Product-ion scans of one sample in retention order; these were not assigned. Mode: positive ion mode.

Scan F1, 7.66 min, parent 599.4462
strong (>30%): 461.1888 599.4508
medium (5-30%): 121.0281 153.0640 199.1690 221.0261 285.1606 319.1972 325.2113 327.2096 337.1997 339.2202 402.3286 445.7875 503.9695 529.2877 536.2149 584.9141 596.4142 597.3016 597.3600 597.4427

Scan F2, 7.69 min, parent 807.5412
strong (>30%): 807.5390
medium (5-30%): 301.2139 308.7073 313.2176 325.2074 365.1905 394.3207 411.2481 441.3109 482.3533 529.2678 569.4130 584.9913 592.1423 671.4229 713.3755 738.9402 764.5226 789.9460 803.0336 805.4776 805.8222

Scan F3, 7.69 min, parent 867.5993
strong (>30%): 233.0843 313.1785 313.2037 359.9455 362.9347 380.2560 449.1895 497.3520 513.3466 519.3390 530.2588 597.4818 603.4413 660.4139 780.4761 830.4946 863.4748 864.4927 864.5625 865.4703 865.5388 865.6293

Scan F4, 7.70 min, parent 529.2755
strong (>30%): 529.2800
medium (5-30%): 139.1787 142.9338 204.1034 207.1687 229.1327 245.1477 251.2368 261.0054 262.0515 303.1963 313.2101 331.1745 347.2139 373.4366 382.3117 405.3019 449.3201 449.3622 466.9731 514.2487 527.4756

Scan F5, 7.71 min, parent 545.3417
strong (>30%): 123.0421 153.0468 217.1229 234.2342 235.0940 289.1606 301.2000 313.2156 314.2077 411.2028 411.2097 466.4141 475.2413 479.2022 481.3613 486.3346 527.3385 528.4772 542.7747 543.2431 543.3405 543.5121

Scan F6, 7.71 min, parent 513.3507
strong (>30%): 183.1030 292.8988 354.2627 355.2540 455.3162 511.3366 511.4001
medium (5-30%): 189.1252 193.0872 257.2441 313.2030 326.2598 354.2394 381.1879 381.2539 381.3705 386.2445 398.2549 416.2639 450.1811 454.3007 511.1886

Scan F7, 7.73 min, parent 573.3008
strong (>30%): 573.3032
medium (5-30%): 142.9370 154.0999 182.8579 239.0839 250.1778 258.1354 259.0187 291.1641 313.2027 313.2698 315.2067 369.1857 406.7557 424.2935 437.1846 449.3831 469.3499 493.3476 506.4026 518.4543 555.5115

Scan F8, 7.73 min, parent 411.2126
strong (>30%): 301.2159 347.2619 411.2119
medium (5-30%): 150.0551 151.0783 180.1096 220.1687 221.1721 222.0569 236.1591 236.1646 250.1776 251.1862 266.1754 271.1536 304.9592 328.9614 330.1573 345.2546 346.2427 381.9069 408.2945

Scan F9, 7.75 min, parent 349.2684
strong (>30%): 347.2539 349.2684
medium (5-30%): 207.1343 215.1653 301.2120 306.0830 309.2574 346.7578
weak (<5%): 344.2348 347.3474 347.3993

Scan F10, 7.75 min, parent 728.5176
strong (>30%): 219.1305 221.1776 301.1964 313.2186 345.2281 347.2497 369.1909 434.3890 539.0021 550.8494 595.5321 616.0519 630.7111 659.4011 661.3497 676.1625 694.3976 694.9540 695.4401 703.7646 704.4406 724.8232

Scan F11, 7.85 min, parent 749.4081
strong (>30%): 629.4564 749.4073
medium (5-30%): 181.0459 239.1242 283.1175 302.7391 305.1020 309.1236 352.2873 438.1890 511.2339 583.8221 587.9266 591.6387 595.3431 606.8933 619.4755 630.4491 639.4135 703.4746 747.5159 747.5742

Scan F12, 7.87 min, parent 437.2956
strong (>30%): 437.2955
medium (5-30%): 150.8341 270.2209 297.1588 302.2111 369.2036 370.1788 370.2056 410.1071 435.2031 435.3609
weak (<5%): 135.0469 163.1205 195.0533 201.0951 280.1052 325.2152 365.2440 372.1612 395.2544 400.3275 421.3314

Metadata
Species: Homo sapiens
Instrument: maXis
Preparation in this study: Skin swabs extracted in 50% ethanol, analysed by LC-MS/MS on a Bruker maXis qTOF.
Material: facial skin swab
Time: day 7
Study: 3D molecular analysis of skin surface Time Course -man-Face. MS/MS Data
Accession: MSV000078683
